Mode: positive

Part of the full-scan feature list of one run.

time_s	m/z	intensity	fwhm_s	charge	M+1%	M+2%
896	928.268	1.1e1	3	-	-	-
897	594.607	2.4e1	9	-	-	-
897	492.465	1.5e1	4	-	-	-
897	540.573	1.7e1	5	-	-	-
898	566.569	2.5e1	3	-	-	-
898	146.989	2.2e1	4	-	-	-
898	639.161	1.4e1	2	-	-	-
898	482.485	2.5e1	5	-	-	-
898	592.584	2.5e1	9	-	-	-
898	101.013	2.1e1	10	-	-	-
898	590.567	1.8e1	6	-	-	-
898	549.530	1.4e1	5	-	-	-
898	527.552	1.1e1	6	-	-	-
898	131.535	6.1e0	4	-	-	-
899	618.593	1.5e1	3	-	-	-
899	713.665	6.1e0	6	-	-	-
899	112.423	6.1e0	5	-	-	-
899	661.656	5.1e0	4	-	-	-
899	484.496	1.3e1	6	-	-	-
899	621.630	1.1e1	2	-	-	-
899	154.971	1.0e1	5	-	-	-
899	583.602	1.0e1	4	-	-	-
899	469.469	7.1e0	5	-	-	-
900	245.891	4.4e1	12	-	-	-
900	620.632	1.5e1	5	-	-	-
900	247.889	1.3e1	7	-	-	-
900	591.593	1.1e1	4	-	-	-
900	241.897	2.9e1	5	-	-	-
900	524.530	2.6e1	8	-	-	-
900	453.799	2.4e1	4	-	-	-
900	102.510	1.1e1	4	-	-	-
900	185.987	1.1e1	3	-	-	-
900	456.470	1.0e1	7	-	-	-
900	282.283	1.0e1	5	-	-	-
900	495.483	9.1e0	4	-	-	-
901	634.648	2.8e1	7	-	-	-
901	581.589	1.4e1	2	-	-	-
901	567.589	1.2e1	6	-	-	-
901	284.921	4.4e1	5	-	-	-
901	496.506	2.1e1	3	-	-	-
901	690.686	1.2e1	4	-	-	-
901	575.553	8.1e0	4	-	-	-
901	100.099	6.1e0	2	-	-	-
902	166.000	3.6e1	7	-	-	-
902	110.023	2.8e1	15	-	-	-
902	554.557	2.2e1	4	-	-	-
902	101.970	1.4e1	5	-	-	-
902	681.664	7.1e0	5	-	-	-
902	504.472	1.3e1	6	-	-	-
902	603.588	1.1e1	5	-	-	-
902	554.445	8.2e0	4	-	-	-
903	141.963	4.4e1	7	-	-	-
903	513.533	1.1e1	4	-	-	-
903	639.159	1.0e1	3	-	-	-
903	188.987	8.1e0	3	-	-	-
903	522.513	2.7e1	6	-	-	-
903	113.970	1.8e1	7	-	-	-
903	618.610	1.7e1	4	-	-	-
903	582.597	1.6e1	5	-	-	-
903	101.966	1.1e1	11	-	-	-
903	182.198	1.1e1	3	-	-	-
903	111.693	1.0e1	5	-	-	-
903	470.466	9.1e0	4	-	-	-
904	286.920	2.5e1	6	-	-	-
904	109.522	1.3e1	5	-	-	-
904	589.569	9.6e0	3	-	-	-
904	520.505	2.5e1	7	-	-	-
904	313.287	2.4e1	4	-	-	-
904	114.018	2.1e1	15	-	-	-
904	546.516	1.8e1	6	-	-	-
904	676.678	1.3e1	4	-	-	-
904	103.963	1.3e1	9	-	-	-
904	105.962	6.9e0	6	-	-	-
905	580.587	3.0e1	14	-	-	-
905	592.585	2.8e1	5	-	-	-
905	532.501	2.1e1	11	-	-	-
905	498.498	1.6e1	5	-	-	-
905	102.099	1.3e1	3	-	-	-
905	165.996	3.9e1	4	-	-	-
905	606.601	1.9e1	4	-	-	-
905	117.964	1.7e1	7	-	-	-
905	153.970	7.1e0	4	-	-	-
905	542.476	6.1e0	4	-	-	-
906	660.639	1.7e1	5	-	-	-
906	111.285	6.1e0	4	-	-	-
906	284.925	4.4e1	4	-	-	-
906	165.999	4.4e1	5	-	-	-
906	620.621	2.6e1	5	-	-	-
906	648.656	2.4e1	3	-	-	-
907	112.974	1.3e1	5	-	-	-
907	569.594	1.1e1	9	-	-	-
907	113.967	2.4e1	3	-	-	-
907	574.552	1.9e1	8	-	-	-
907	579.585	1.7e1	5	-	-	-
908	453.800	3.8e1	6	-	-	-
908	512.522	2.3e1	5	-	-	-
908	533.479	9.8e0	6	-	-	-
908	105.957	8.1e0	5	-	-	-
908	509.503	1.3e1	3	-	-	-
908	478.462	1.0e1	5	-	-	-
908	169.989	5.1e0	4	-	-	-
909	256.921	2.5e1	5	-	-	-
909	630.613	1.8e1	3	-	-	-
909	600.548	1.5e1	4	-	-	-
909	101.975	1.2e1	5	-	-	-
909	530.489	1.0e1	5	-	-	-
909	493.479	9.2e0	6	-	-	-
909	163.995	5.1e0	5	-	-	-
909	241.900	2.9e1	5	-	-	-
909	496.502	2.9e1	7	-	-	-
909	546.507	2.2e1	4	-	-	-
909	602.580	2.0e1	10	-	-	-
909	313.921	1.8e1	3	-	-	-
909	225.002	1.6e1	8	-	-	-
910	494.468	2.2e1	5	-	-	-
910	102.133	1.7e1	5	-	-	-
910	635.654	1.4e1	4	-	-	-
910	550.539	3.3e1	5	-	-	-
910	506.479	2.0e1	3	-	-	-
910	565.562	1.4e1	8	-	-	-
910	128.960	1.0e1	6	-	-	-
911	594.610	2.7e1	5	-	-	-
911	715.218	2.1e1	5	-	-	-
911	646.642	2.0e1	10	-	-	-
911	554.566	2.0e1	8	-	-	-
911	522.514	3.3e1	4	-	-	-
911	562.539	3.2e1	10	1	50	-
911	606.606	3.1e1	6	-	-	-
911	137.972	2.6e1	3	-	-	-
911	100.962	2.3e1	13	-	-	-
911	523.529	1.9e1	6	-	-	-
911	468.458	1.4e1	8	-	-	-
911	569.578	8.1e0	6	-	-	-
912	156.997	2.7e1	21	-	-	-
912	492.464	1.7e1	6	-	-	-
912	642.614	1.1e1	6	-	-	-
912	157.095	6.1e0	7	-	-	-
913	114.020	2.6e1	34	-	-	-
913	302.911	1.7e1	7	-	-	-
913	285.911	1.2e1	4	-	-	-
913	518.491	1.2e1	3	-	-	-
913	142.996	3.6e1	9	-	-	-
913	165.996	3.3e1	4	-	-	-
913	618.610	2.6e1	8	1	57	-
913	632.615	2.3e1	8	-	-	-
913	586.541	1.8e1	5	-	-	-
913	102.511	1.5e1	3	-	-	-
913	125.977	9.9e0	4	-	-	-
914	172.994	1.5e1	3	-	-	-
914	706.713	9.1e0	5	-	-	-
914	696.647	1.0e1	4	-	-	-
914	517.469	8.1e0	4	-	-	-
914	358.827	6.4e0	3	-	-	-
915	101.014	3.8e1	30	-	-	-
915	241.896	2.4e1	3	-	-	-
915	605.602	1.7e1	6	-	-	-
915	537.521	1.6e1	4	-	-	-
915	182.198	1.3e1	5	-	-	-
915	637.316	1.1e1	6	-	-	-
915	341.916	1.0e1	4	-	-	-
915	142.999	3.3e1	8	-	-	-
915	540.561	3.0e1	19	-	-	-
915	648.638	2.6e1	6	-	-	-
915	539.539	1.5e1	4	-	-	-
916	524.526	4.3e1	4	-	-	-
916	551.545	2.5e1	8	-	-	-
916	498.519	2.0e1	6	-	-	-
916	535.519	1.8e1	6	-	-	-
916	105.964	1.0e1	4	-	-	-
916	478.446	9.2e0	6	-	-	-
916	573.519	7.5e0	6	-	-	-
916	163.997	6.1e0	4	-	-	-
916	552.569	4.3e1	8	-	-	-
916	536.530	4.0e1	4	-	-	-
916	592.600	3.1e1	6	-	-	-
916	556.585	1.4e1	4	-	-	-
916	183.976	1.3e1	5	-	-	-
916	110.951	8.1e0	7	-	-	-
917	520.496	2.9e1	14	-	-	-
917	496.494	2.4e1	10	-	-	-
917	117.962	1.9e1	10	-	-	-
917	572.542	1.4e1	4	-	-	-
917	601.566	1.1e1	5	-	-	-
917	716.700	7.7e0	3	-	-	-
917	697.659	7.5e0	6	-	-	-
917	138.985	3.9e1	22	-	-	-
917	453.794	3.6e1	5	-	-	-
917	526.549	3.2e1	13	-	-	-
917	146.988	2.3e1	3	-	-	-
917	665.683	1.6e1	4	-	-	-
917	113.523	1.5e1	9	-	-	-
917	611.640	1.4e1	4	-	-	-
917	647.646	1.3e1	3	-	-	-
917	147.959	1.2e1	6	-	-	-
917	136.031	9.1e0	5	-	-	-
918	508.492	3.7e1	3	-	-	-
918	142.994	3.4e1	7	-	-	-
918	593.300	3.0e1	5	-	-	-
918	534.507	2.8e1	5	-	-	-
918	623.662	1.8e1	5	-	-	-
918	470.488	1.5e1	6	-	-	-
918	179.003	1.3e1	4	-	-	-
918	286.916	2.3e1	12	-	-	-
918	635.640	1.8e1	5	-	-	-
918	492.465	1.6e1	4	-	-	-
918	113.972	1.6e1	6	-	-	-
919	562.549	4.3e1	6	-	-	-
919	618.595	2.8e1	5	-	-	-
919	568.590	3.4e1	8	-	-	-
919	110.025	2.3e1	6	-	-	-
919	102.135	2.0e1	12	-	-	-
919	716.226	1.3e1	6	-	-	-
920	522.509	3.8e1	8	-	-	-
920	620.614	3.4e1	3	-	-	-
920	506.480	2.1e1	7	-	-	-
920	468.452	1.8e1	3	-	-	-
920	103.962	2.2e1	7	-	-	-
920	567.568	1.6e1	7	-	-	-
920	601.550	1.2e1	5	-	-	-
921	606.603	3.7e1	4	-	-	-
921	622.632	3.5e1	15	-	-	-
921	590.577	3.2e1	6	-	-	-
921	574.555	2.2e1	3	-	-	-
921	313.913	2.1e1	8	-	-	-
921	527.548	2.0e1	4	-	-	-
921	244.895	1.8e1	5	-	-	-
921	109.524	1.0e1	6	-	-	-
921	274.907	1.0e1	4	-	-	-
921	657.588	7.1e0	7	-	-	-
921	520.488	2.5e1	7	-	-	-
921	579.578	2.1e1	5	-	-	-
921	154.974	1.3e1	3	-	-	-
922	715.207	3.0e1	7	-	-	-
922	572.533	2.1e1	4	-	-	-
922	100.963	1.9e1	3	-	-	-
922	183.966	1.8e1	4	-	-	-
922	483.490	1.1e1	3	-	-	-
922	712.666	8.1e0	4	-	-	-
922	534.516	3.4e1	12	-	-	-
923	115.969	4.5e1	5	-	-	-
923	574.547	3.1e1	4	-	-	-
923	484.492	2.5e1	4	-	-	-
923	671.638	1.2e1	3	-	-	-
923	491.434	4.1e0	3	-	-	-
923	566.568	3.8e1	13	-	-	-
923	548.527	3.7e1	12	-	-	-
923	608.631	3.5e1	4	-	-	-
923	102.508	1.3e1	3	-	-	-
924	592.595	4.0e1	7	-	-	-
924	634.632	3.5e1	3	-	-	-
924	649.657	1.7e1	2	-	-	-
924	157.000	1.6e1	6	-	-	-
924	535.504	1.5e1	4	-	-	-
924	589.552	1.5e1	4	-	-	-
924	524.529	4.4e1	3	-	-	-
924	536.524	4.1e1	4	-	-	-
924	554.572	3.7e1	4	-	-	-
924	619.602	2.0e1	7	-	-	-
924	225.004	1.0e1	7	-	-	-
925	596.625	2.8e1	7	-	-	-
925	561.530	1.7e1	13	-	-	-
925	101.514	3.3e1	5	-	-	-
925	244.895	1.8e1	6	-	-	-
925	183.974	1.8e1	5	-	-	-
925	677.677	1.0e1	4	-	-	-
926	165.997	4.3e1	3	-	-	-
926	606.602	3.8e1	3	-	-	-
926	664.678	3.3e1	3	-	-	-
926	496.502	3.1e1	7	-	-	-
926	610.636	2.7e1	3	-	-	-
926	482.481	2.0e1	4	-	-	-
926	593.584	1.8e1	5	-	-	-
926	645.621	1.8e1	4	-	-	-
926	523.524	1.7e1	3	-	-	-
926	561.539	1.6e1	5	-	-	-
926	102.513	1.4e1	5	-	-	-
926	629.591	1.3e1	4	-	-	-
926	698.666	1.0e1	4	-	-	-
926	146.989	3.1e1	7	-	-	-
926	676.686	2.4e1	4	-	-	-
926	551.547	2.0e1	4	-	-	-
926	468.464	1.5e1	5	-	-	-
926	101.970	1.3e1	5	-	-	-
926	691.707	9.1e0	7	-	-	-
926	356.852	8.2e0	5	-	-	-
927	536.537	3.9e1	3	-	-	-
927	540.559	3.8e1	9	-	-	-
927	510.513	3.7e1	11	-	-	-
927	110.026	2.4e1	7	-	-	-
927	103.960	2.0e1	7	-	-	-
927	678.690	1.8e1	4	-	-	-
927	615.563	1.2e1	7	-	-	-
927	167.999	1.2e1	4	-	-	-
927	383.302	9.1e0	6	-	-	-
927	245.886	3.5e1	6	-	-	-
927	142.994	3.1e1	6	-	-	-
927	117.967	2.1e1	15	-	-	-
927	533.494	1.5e1	7	-	-	-
927	136.025	1.3e1	9	-	-	-
928	526.540	3.7e1	6	1	49	-
928	603.571	1.9e1	10	-	-	-
928	547.523	1.5e1	5	-	-	-
928	182.196	1.5e1	8	-	-	-
928	813.232	5.1e0	5	-	-	-
928	590.582	4.2e1	3	-	-	-
928	608.621	3.5e1	4	-	-	-
928	595.630	1.8e1	5	-	-	-
928	684.628	1.6e1	5	-	-	-
928	726.704	1.0e1	4	-	-	-
928	499.524	8.1e0	4	-	-	-
928	111.124	5.1e0	4	-	-	-
929	592.593	4.3e1	7	-	-	-
929	650.671	3.5e1	6	-	-	-
929	567.572	2.7e1	4	-	-	-
929	565.563	2.4e1	9	-	-	-
929	607.602	2.0e1	11	-	-	-
929	494.475	1.8e1	5	-	-	-
929	635.641	1.6e1	7	-	-	-
929	661.674	1.6e1	5	-	-	-
929	113.965	1.4e1	6	-	-	-
929	570.492	1.3e1	5	-	-	-
929	636.656	3.8e1	7	-	-	-
929	588.560	3.4e1	9	-	-	-
929	602.587	2.9e1	5	-	-	-
929	484.503	2.1e1	7	-	-	-
929	525.529	1.7e1	6	-	-	-
929	511.511	1.2e1	5	-	-	-
929	170.098	9.1e0	5	-	-	-
930	620.629	3.7e1	15	-	-	-
930	582.602	3.7e1	9	-	-	-
931	604.591	3.7e1	20	-	-	-
931	616.598	3.1e1	7	-	-	-
931	643.630	1.8e1	3	-	-	-
931	100.962	1.6e1	6	-	-	-
931	647.614	1.5e1	4	-	-	-
931	547.515	1.4e1	4	-	-	-
931	102.511	1.1e1	7	-	-	-
931	508.500	3.3e1	13	-	-	-
931	676.669	2.7e1	3	-	-	-
931	614.585	2.2e1	6	-	-	-
931	286.918	1.9e1	5	-	-	-
931	715.197	1.8e1	4	-	-	-
931	137.968	1.5e1	5	-	-	-
931	521.491	1.5e1	9	-	-	-
931	140.962	1.4e1	8	-	-	-
931	124.965	9.1e0	6	-	-	-
932	586.552	2.3e1	5	-	-	-
932	470.480	1.5e1	5	-	-	-
932	549.527	2.2e1	8	-	-	-
932	494.825	1.8e1	5	-	-	-
932	617.587	1.6e1	4	-	-	-
932	730.725	9.6e0	5	-	-	-
932	112.966	8.4e0	3	-	-	-
933	523.513	2.6e1	11	-	-	-
933	103.964	1.7e1	6	-	-	-
933	109.525	1.0e1	7	-	-	-
933	522.517	3.9e1	17	-	-	-
933	574.546	3.3e1	4	-	-	-
933	468.459	1.6e1	7	-	-	-
933	302.909	1.3e1	3	-	-	-
934	141.963	3.8e1	3	-	-	-
934	610.639	3.7e1	7	-	-	-
934	646.642	3.5e1	16	-	-	-
934	630.610	3.0e1	4	-	-	-
934	638.659	2.6e1	5	-	-	-
934	541.577	1.6e1	5	-	-	-
934	645.631	1.2e1	4	-	-	-
934	639.172	6.8e0	5	-	-	-
934	949.233	5.1e0	3	-	-	-
934	500.524	1.1e1	3	-	-	-
934	187.993	7.1e0	7	-	-	-
934	158.964	5.1e0	3	-	-	-
935	634.640	3.6e1	4	-	-	-
935	648.645	3.4e1	7	-	-	-
935	676.688	2.6e1	3	-	-	-
935	603.579	2.0e1	7	-	-	-
935	531.417	1.4e1	5	-	-	-
935	575.424	8.6e0	4	-	-	-
935	124.092	8.1e0	5	-	-	-
935	582.599	3.6e1	5	-	-	-
935	570.607	1.4e1	7	-	-	-
935	689.659	9.1e0	3	-	-	-
935	105.958	8.1e0	5	-	-	-
936	614.566	3.4e1	4	-	-	-
936	581.590	2.1e1	6	-	-	-
936	535.520	1.8e1	8	-	-	-
936	518.486	1.8e1	6	-	-	-
936	533.492	1.6e1	5	-	-	-
936	273.182	1.4e1	6	-	-	-
936	472.495	1.0e1	4	-	-	-
936	179.002	8.1e0	3	-	-	-
936	457.475	4.3e0	4	-	-	-
937	579.571	3.0e1	18	-	-	-
937	480.458	1.8e1	4	-	-	-
937	225.000	1.3e1	8	-	-	-
937	285.924	8.1e0	6	-	-	-
937	331.213	5.1e0	3	-	-	-
937	540.562	4.3e1	8	-	-	-
937	622.648	4.2e1	5	-	-	-
937	927.271	2.3e1	5	-	-	-
